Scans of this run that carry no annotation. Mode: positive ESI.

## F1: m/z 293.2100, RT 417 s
M/Z height
109.1046 0.02
123.0874 0.06
137.1536 0.04
149.1444 0.04
151.1532 0.05
155.1621 0.02
159.1114 0.03
165.1790 0.05
171.1078 0.02
187.1819 0.02
191.1504 0.03
193.1851 0.02
209.1591 0.03
215.1985 0.03
217.1979 0.03
219.1035 0.02
223.2041 0.04
229.2466 0.04
233.2369 0.05
235.2266 0.06
239.2246 0.05
251.2360 0.04
257.2367 0.23
275.2240 1.00
276.2307 0.03

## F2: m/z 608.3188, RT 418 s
M/Z height
184.1130 0.50
356.3210 0.07
367.2994 0.07
369.2806 0.03
382.2350 0.07
394.3503 0.04
408.2926 0.05
412.2824 0.05
418.3100 0.06
421.3098 0.06
422.2681 0.05
434.3055 0.03
435.2658 0.06
436.3535 0.20
442.4042 0.05
444.3019 0.05
448.3326 0.42
462.3399 0.35
464.3148 0.05
467.4494 0.03
472.3566 0.04
473.3768 0.11
474.3970 0.04
480.3815 0.04
490.2978 0.11
491.3736 0.05
492.3604 0.05
548.4016 0.04
556.5015 0.05
572.3924 0.07
573.4032 0.11
574.4103 0.07
576.4390 0.04
590.4355 0.87
591.4866 1.00
601.5695 0.11

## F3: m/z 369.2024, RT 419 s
M/Z height
105.0777 0.04
210.1772 0.07
235.1090 0.08
253.1670 0.07
267.1421 1.00
268.0841 0.04
294.1595 0.15
309.2103 0.04
337.2281 0.10
351.2257 0.20

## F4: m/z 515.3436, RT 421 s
M/Z height
123.0785 0.08
155.1068 0.04
169.1049 0.08
185.2263 0.06
187.1565 0.06
213.2314 0.04
255.2310 0.05
269.2236 0.04
285.3230 0.04
297.2542 0.05
311.0648 0.06
325.2534 0.04
327.2948 0.04
374.3852 0.04
381.3075 0.04
385.3953 0.05
403.4437 0.04
417.3138 0.04
425.3905 0.12
427.3267 0.04
439.4356 0.07
441.2386 0.05
443.1571 0.13
452.3735 0.06
455.2399 0.12
457.3204 0.23
470.0289 0.19
471.3032 0.06
473.3268 0.04
479.3571 0.12
480.3890 0.06
483.3771 0.20
484.1497 0.04
497.3767 1.00
498.3815 0.26
506.6818 0.12

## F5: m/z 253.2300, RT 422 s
M/Z height
113.1109 0.02
123.1082 0.06
137.1415 0.06
139.1518 0.02
151.1856 0.03
153.1568 0.03
175.1907 0.05
183.1833 0.03
189.1871 0.04
193.1465 0.10
195.1653 0.11
197.1360 0.07
207.1873 0.06
209.2422 0.03
211.2557 0.04
217.2087 0.20
221.2591 0.05
225.2482 0.16
235.2094 1.00
236.2986 0.05

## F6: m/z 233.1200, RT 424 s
M/Z height
111.0441 0.01
135.0802 0.01
149.0595 0.07
159.0803 0.06
173.0958 0.03
175.1114 0.01
187.0747 0.02
187.1115 0.14
191.1063 0.01
205.0859 0.02
205.1219 0.06
215.1063 0.52
215.1444 0.02
233.1171 1.00

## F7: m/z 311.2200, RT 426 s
M/Z height
151.1015 0.03
183.1137 0.05
195.1525 0.03
199.2311 0.02
208.9745 0.03
223.1934 0.04
227.1212 0.03
237.1589 0.03
251.1394 0.06
253.2414 0.03
265.2274 0.06
275.3150 0.11
279.1927 0.14
283.1684 0.04
293.2198 1.00
294.1963 0.09

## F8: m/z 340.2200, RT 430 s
M/Z height
294.3494 0.03
295.2097 1.00
304.2905 0.02
308.2613 0.03
322.3069 0.14
323.2863 0.10

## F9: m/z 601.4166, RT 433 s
M/Z height
102.0912 0.03
104.1070 0.55
105.1104 0.12
133.0854 0.04
140.1432 0.03
142.0861 0.30
169.1342 0.04
184.0730 1.00
185.0765 0.19
263.1021 0.04
281.1472 0.03
293.1136 0.05
307.0917 0.05
307.1656 0.06
311.1257 0.03
319.1642 0.04
321.1073 0.07
323.1591 0.18
339.1187 0.06
361.1736 0.03
365.1726 0.03
377.1688 0.03
390.1687 0.04
391.1497 0.03
395.1795 0.06
404.1804 0.05
405.1627 0.06
416.2534 0.03
422.1923 0.05
423.1747 0.33
437.1905 0.25
487.4225 0.03
492.2327 0.06
506.2484 0.08
524.2588 0.03
583.3215 0.15

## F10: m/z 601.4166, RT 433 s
M/Z height
184.1582 0.03
422.3613 0.04
423.3127 0.14
462.3547 0.06
463.3495 0.10
487.4991 0.03
500.3891 0.13
506.4333 0.02
522.9875 0.03
524.3552 1.00
538.4345 0.12
541.5986 0.04
543.3146 0.04
565.5899 0.04
569.3790 0.05
583.5247 0.50
584.6151 0.03
592.7863 0.04

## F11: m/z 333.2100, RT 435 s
M/Z height
177.0744 0.03
187.1302 0.04
189.1886 0.05
199.1866 0.04
205.1624 0.04
217.2366 0.06
219.2244 0.05
231.2408 0.03
235.2927 0.02
251.3023 0.04
255.2288 0.03
273.2793 0.04
275.2867 0.03
283.3050 0.02
287.2425 0.04
288.2359 0.02
297.2641 0.13
301.3327 0.14
315.3040 1.00
316.3658 0.06

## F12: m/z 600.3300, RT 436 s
M/Z height
184.0656 0.07
382.2632 0.03
422.2436 0.14
444.3290 0.02
462.2959 0.43
499.2905 0.04
502.4509 0.03
542.4746 0.03
564.3631 0.07
565.4000 0.03
582.4564 1.00
583.4666 0.05
591.6102 0.27
592.6467 0.05
593.4705 0.02

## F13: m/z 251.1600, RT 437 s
M/Z height
113.1335 0.04
117.0902 0.03
121.0633 0.05
123.1033 0.41
127.0828 0.02
137.1389 0.04
147.1382 0.02
151.1665 0.02
167.1256 0.03
173.2141 0.03
175.1120 0.11
181.1420 0.04
187.1723 0.08
191.1534 0.14
195.1946 0.09
197.2148 0.02
205.1844 0.11
209.1947 0.06
215.2323 0.22
223.1319 0.04
233.2376 1.00

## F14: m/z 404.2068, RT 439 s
M/Z height
267.1908 0.02
302.0213 0.03
323.3787 0.03
341.3676 0.07
359.2282 0.14
369.2594 0.03
372.4008 0.02
386.2806 0.26
387.2255 1.00

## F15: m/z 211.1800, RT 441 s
M/Z height
84.0725 0.02
112.0573 0.46
112.9313 0.03
125.1412 0.03
129.1451 0.30
137.0967 0.05
153.1264 0.04
165.1449 0.07
167.1908 0.13
169.1027 0.05
179.1734 0.03
193.1869 1.00
194.2006 0.06

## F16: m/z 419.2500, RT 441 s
M/Z height
101.0597 0.12
102.0631 0.05
111.0440 0.39
112.0473 0.16
129.0545 0.43
130.0578 0.17
147.0649 0.07
148.0688 0.04
183.1011 0.23
184.1046 0.21
201.1116 1.00
202.1150 1.00
255.1590 0.05
256.1617 0.11
312.1519 0.08
318.1813 0.06
329.1585 0.04
330.1622 0.14
374.2436 0.80
384.2106 0.03
402.2199 0.38

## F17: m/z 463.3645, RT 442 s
M/Z height
102.1279 0.10
118.0689 0.02
157.1702 0.02
174.1426 0.02
215.8356 0.02
220.0630 0.02
228.7637 0.02
238.1654 0.03
253.0765 0.02
317.0482 0.02
371.8168 0.03
376.2597 1.00
377.1200 0.03
390.2762 0.03
421.1936 0.02
460.5556 0.03
463.3578 0.11

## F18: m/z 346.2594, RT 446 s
M/Z height
95.1316 0.03
99.0761 0.02
125.0860 0.05
133.1340 0.04
139.0560 0.05
151.1127 0.06
155.1090 0.05
156.1744 0.02
161.1343 0.04
169.0976 0.04
171.1220 0.50
175.0923 0.03
179.1712 0.12
184.0968 0.05
193.1371 0.13
210.2458 0.03
211.1442 0.20
223.1873 0.03
225.1953 0.04
228.2620 0.03
241.2753 0.04
247.2710 0.03
258.2859 0.03
259.3228 0.07
265.2146 0.06
275.3253 0.07
277.2296 0.93
283.2843 0.04
293.2448 0.23
294.3514 0.07
295.2308 1.00
301.2622 0.04
311.2295 0.10
312.3199 0.08
328.2879 0.44
329.2133 0.08

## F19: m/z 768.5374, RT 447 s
M/Z height
184.0598 0.37
395.8104 0.20
412.2759 0.22
430.2991 0.15
434.5218 0.29
478.2936 0.22
514.6951 0.25
521.1569 0.14
528.4799 0.13
550.2916 0.14
559.4932 0.15
574.3907 0.13
575.5682 0.14
604.1617 0.18
614.2279 0.25
626.4838 0.27
628.3181 0.30
636.5480 0.12
642.8140 0.51
646.4783 0.23
647.3934 0.17
650.5230 0.22
661.5735 0.12
687.3572 0.11
697.1816 0.43
698.0647 0.15
708.3793 0.18
711.2278 0.11
715.7858 0.13
718.4863 0.11
724.4766 0.13
732.5521 0.34
733.5914 1.00
750.5632 0.79
751.6001 1.00
759.9048 0.70

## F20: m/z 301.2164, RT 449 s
M/Z height
131.1374 0.03
145.1736 0.03
147.1317 0.03
165.1427 0.02
169.1514 0.06
171.2190 0.05
173.1902 0.04
175.2093 0.03
185.1797 0.06
188.2345 0.03
189.1785 0.07
191.2027 0.03
199.2318 0.10
201.1968 0.05
203.1565 0.07
213.2540 0.07
217.1806 0.17
218.1588 0.02
223.2150 0.03
231.2890 0.06
239.2745 0.06
241.2428 0.13
245.2333 0.05
255.2114 0.17
256.2478 0.02
265.2427 0.28
283.2895 1.00
284.1522 0.06

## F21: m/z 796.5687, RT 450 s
M/Z height
229.9123 0.13
252.8490 0.06
273.7175 0.11
295.8619 0.05
323.2064 0.05
341.0678 0.05
371.3239 0.06
398.3435 0.04
486.4008 0.04
491.4427 0.05
528.4844 0.05
531.9359 0.07
573.7927 0.06
595.2883 0.04
596.1840 0.05
639.7043 0.06
647.7061 0.04
661.8604 0.06
683.7582 0.04
719.4813 0.05
721.8644 0.05
723.5636 0.06
737.9119 0.06
738.6215 0.10
749.5442 0.09
752.5913 0.04
753.7939 0.08
758.1307 0.05
761.6421 0.20
771.3722 0.07
778.5597 0.58
779.5801 1.00
784.6859 0.05
787.5499 0.11
788.1558 0.17
796.5647 0.37

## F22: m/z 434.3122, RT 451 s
M/Z height
123.0897 0.02
282.2505 0.02
324.0879 0.02
334.7360 0.03
337.4160 0.03
353.3434 0.05
376.2877 0.59
388.2272 0.09
389.2348 1.00
398.2626 0.02
399.3127 0.02
416.2878 0.12
417.3151 0.09
425.2606 0.04

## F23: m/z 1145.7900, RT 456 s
M/Z height
721.4554 0.25
806.7457 0.28
885.7050 0.27
997.5632 0.36
1025.4902 0.09
1045.5432 0.25
1085.7451 0.05
1117.2596 0.10
1127.8536 0.58
1128.6835 0.27
1145.7877 1.00

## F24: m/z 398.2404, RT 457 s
M/Z height
255.2141 0.09
299.2706 0.10
300.3206 0.10
317.3577 0.21
335.3102 0.21
340.4022 0.05
353.4144 0.15
362.3592 0.05
363.3115 0.12
366.3572 0.07
380.3627 1.00
381.4597 0.29

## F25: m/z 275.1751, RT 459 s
M/Z height
147.1772 0.03
149.1605 0.04
153.1927 0.02
173.2054 0.04
177.0992 0.03
189.1335 0.02
191.1700 0.03
205.1952 0.02
215.1545 0.07
219.1232 1.00
219.9087 0.02
229.2542 0.08
230.1421 0.03
233.2624 0.06
239.2245 0.07
247.1826 0.12
257.1891 0.51
258.2184 0.03

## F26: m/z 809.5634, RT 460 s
M/Z height
185.0565 0.06
337.1836 0.07
376.3098 0.18
406.3833 0.09
407.2289 0.06
415.2873 0.05
416.3499 0.07
432.2861 0.16
433.3112 0.31
434.2913 1.00
477.4051 0.06
481.4762 0.05
508.8490 0.06
527.5032 0.08
555.2923 0.10
606.5490 0.06
624.7640 0.21
671.4664 0.05
691.6448 0.06
703.3281 0.09
707.6840 0.07
709.4956 0.13
720.8933 0.09
721.7795 0.07
746.7217 0.11
751.5603 0.08
761.9336 0.06
763.7131 0.07
765.4170 0.16
774.5623 0.09
777.6095 0.16
787.7560 0.06
791.3590 0.43
792.3837 0.47
800.3325 0.09
800.9441 0.06

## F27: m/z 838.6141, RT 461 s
M/Z height
221.1401 0.02
415.3708 0.02
525.3597 0.03
604.3599 0.02
608.5722 0.02
637.4857 0.02
651.9200 0.03
652.7007 0.03
653.6636 1.00
654.5077 0.03
658.6005 0.02
706.8766 0.04
720.3308 0.03
741.2489 0.03
745.6205 0.02
780.4613 0.03
788.5493 0.02
794.6530 0.03
795.6431 0.02
797.2109 0.02
803.5291 0.03
806.4811 0.07
820.6429 0.16
821.6846 0.13
827.0139 0.03
828.7024 0.02
829.8365 0.05

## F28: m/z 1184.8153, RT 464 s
M/Z height
323.2793 0.12
459.4479 0.30
480.2911 0.20
605.4683 0.06
639.5063 0.50
795.8025 0.20
803.4088 0.08
920.6516 0.30
959.7220 0.15
976.5596 0.13
1025.8234 0.23
1061.4725 0.09
1086.8672 0.30
1091.2546 0.13
1138.6147 1.00
1148.7704 0.12
1150.5929 0.47
1154.9044 0.19
1166.8004 0.19
1167.8787 0.55

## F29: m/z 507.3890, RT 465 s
M/Z height
132.0676 1.00
376.2606 0.24
444.4785 0.02
449.4062 0.03
462.3919 0.07
475.4082 0.08
476.4053 0.03
489.3447 0.21
490.2821 0.08

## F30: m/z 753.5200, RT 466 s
M/Z height
376.3470 0.54
377.3298 1.00
378.3185 0.55
735.5415 0.07
736.5193 0.02
744.8754 0.02

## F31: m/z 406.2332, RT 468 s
M/Z height
220.1657 0.11
221.2069 0.02
239.1551 0.02
276.2610 0.03
304.2256 0.77
305.2147 0.10
322.2796 0.17
323.2495 0.54
332.2522 0.02
343.2980 0.02
361.3118 0.03
378.2944 0.25
387.4655 0.02
388.3161 1.00

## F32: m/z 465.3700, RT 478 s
M/Z height
250.2293 0.05
279.2155 0.04
281.3162 0.03
287.2970 0.03
295.2758 0.03
301.0642 0.02
337.3286 0.03
352.2764 0.02
363.2007 0.02
365.3369 0.03
375.3031 0.13
376.2939 0.55
377.3116 0.46
378.2961 1.00
380.3089 0.05
381.3065 0.17
387.3949 0.02
389.2553 0.05
391.4621 0.03
392.3128 0.03
393.3985 0.08
395.3596 0.02
402.3351 0.39
403.2788 0.03
405.3689 0.11
407.3802 0.10
408.4937 0.02
419.6569 0.05
420.3833 0.17
421.3372 0.04
429.4127 0.05
433.3446 0.07
447.3322 0.55
448.2357 0.14
456.8752 0.21
459.1148 0.04

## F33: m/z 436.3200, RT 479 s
M/Z height
102.0914 0.02
195.0403 0.03
250.1187 0.03
251.1025 0.18
252.0868 0.11
268.1290 0.04
269.1136 0.08
320.1611 0.04
334.1757 0.07
352.1866 1.00
353.1709 0.21
376.2233 0.04
377.2627 0.18
404.2207 0.03

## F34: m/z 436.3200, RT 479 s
M/Z height
167.1924 0.02
195.0592 0.02
250.2723 0.04
251.1483 0.17
252.1828 0.10
268.2659 0.02
269.2734 0.07
291.3521 0.01
302.2813 0.03
320.1818 0.05
321.2998 0.02
323.0626 0.01
325.0771 0.02
334.2393 0.47
335.2239 0.04
338.3696 0.02
349.3823 0.02
352.2695 0.63
353.2549 0.50
354.1476 0.02
362.3436 0.01
373.3766 0.02
376.3264 0.18
377.3302 0.44
378.3711 0.08
390.3273 0.02
391.3212 0.10
392.3732 0.01
400.3560 0.02
401.3604 0.02
404.2944 0.20
408.3848 0.03
418.3451 0.20
419.3482 0.06
427.9767 0.08
436.3234 1.00

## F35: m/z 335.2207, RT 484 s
M/Z height
149.1219 0.03
151.1609 0.03
165.1931 0.02
167.1908 0.03
169.1765 0.17
179.1795 0.02
191.2022 0.05
195.2110 0.05
201.1936 0.02
203.1985 0.04
205.1807 0.03
219.1788 0.04
221.2691 0.04
233.1784 0.02
235.2734 0.05
251.2498 0.02
261.1957 0.03
271.1936 0.03
275.2823 0.04
277.2225 0.09
281.2487 0.04
289.3014 0.06
293.3469 0.03
299.2928 0.21
303.2224 0.04
307.3372 0.03
317.2903 1.00
318.1612 0.05
326.8250 0.03

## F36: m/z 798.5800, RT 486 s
M/Z height
184.0786 0.09
239.1811 0.06
309.2998 0.06
395.3826 0.08
418.9182 0.06
423.4554 0.09
486.3656 0.09
517.4686 0.06
529.4800 0.08
559.5026 0.08
577.5005 0.11
599.4711 0.14
613.2415 0.12
631.3274 0.07
635.6052 0.06
646.3315 0.06
653.5227 0.07
670.7062 0.08
695.6475 0.06
700.8972 0.07
717.5677 0.06
723.1534 0.06
724.0181 0.08
726.4425 0.07
737.9866 0.13
738.9963 0.17
739.6852 0.06
752.5198 0.13
762.6053 0.16
763.5841 0.14
766.5494 0.12
780.4532 1.00
781.5214 0.35
782.8164 0.08
789.0397 0.11
789.9369 0.09

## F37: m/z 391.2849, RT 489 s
M/Z height
113.1015 0.35
139.0670 0.02
149.0322 0.94
167.1321 0.13
171.1684 0.03
185.1051 0.07
190.9725 0.02
201.2500 0.02
203.2187 0.03
237.1242 0.04
247.2223 0.02
261.0494 0.28
263.1886 0.09
277.1390 0.03
279.1396 1.00
289.2253 0.06
302.3517 0.14
306.3002 0.04
307.2581 0.03
315.3350 0.05
316.2734 0.05
317.3038 0.04
328.2900 0.02
331.1500 0.04
333.2556 0.06
338.3119 0.03
355.3397 0.05
356.2585 0.03
359.2613 0.07
363.2891 0.03
373.2931 0.61
374.2868 0.11

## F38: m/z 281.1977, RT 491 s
M/Z height
109.1088 0.02
147.1792 0.04
151.1206 0.04
165.1614 0.04
167.1794 0.03
179.1383 0.03
183.1896 0.02
197.1277 0.03
205.1724 0.03
207.2206 0.06
211.2413 0.02
217.2411 0.04
219.2757 0.03
221.1894 0.05
223.0903 0.06
225.1592 0.04
227.2320 0.03
235.2922 0.05
237.2078 0.04
239.1769 0.02
245.2462 0.16
249.2368 0.03
253.2622 0.03
263.2319 1.00
264.1424 0.03

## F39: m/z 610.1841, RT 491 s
M/Z height
104.1071 0.02
133.0857 0.02
149.0448 0.16
167.0555 0.04
184.0731 0.11
221.0840 0.28
225.0419 0.03
239.0946 0.13
266.9992 0.04
281.0511 0.15
285.0095 0.27
299.0616 0.19
344.9765 0.04
355.0697 1.00
400.9843 0.11
415.0364 0.10
418.9948 0.07

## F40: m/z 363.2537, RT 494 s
M/Z height
93.0699 0.26
95.0489 0.19
95.0856 0.30
99.0807 0.14
102.0901 0.14
107.0855 0.29
109.0645 0.16
109.1010 0.31
119.0855 0.20
121.1013 0.30
123.0804 0.33
123.1164 0.49
125.0958 0.22
133.1013 0.41
135.1165 0.24
137.0961 0.26
139.1118 0.15
147.1172 0.21
149.0233 1.00
149.0595 0.42
149.1323 0.16
151.1114 0.96
155.1069 0.26
177.1281 0.16
179.1059 0.16
179.1429 0.16
191.1424 0.50
193.1213 0.17
205.1574 0.19
207.1362 0.16
305.2086 0.62
317.2452 0.17
327.2303 0.54
331.1872 0.25
345.2412 0.92
346.2745 0.19

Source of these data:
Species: Mus musculus; MERS coronavirus
Mass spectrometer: LTQ Orbitrap Velos
Method: lipidomics LC-MS/MS positive mode, LTQ Orbitrap Velos, HSS T3
Treatment: icMERS-CoV MA1 infection, 5x10^6 pfu
Material: lung
Time: day 4
Dose: 5x10^6 pfu
Strain: C57BL/6J-hDPP4
Project: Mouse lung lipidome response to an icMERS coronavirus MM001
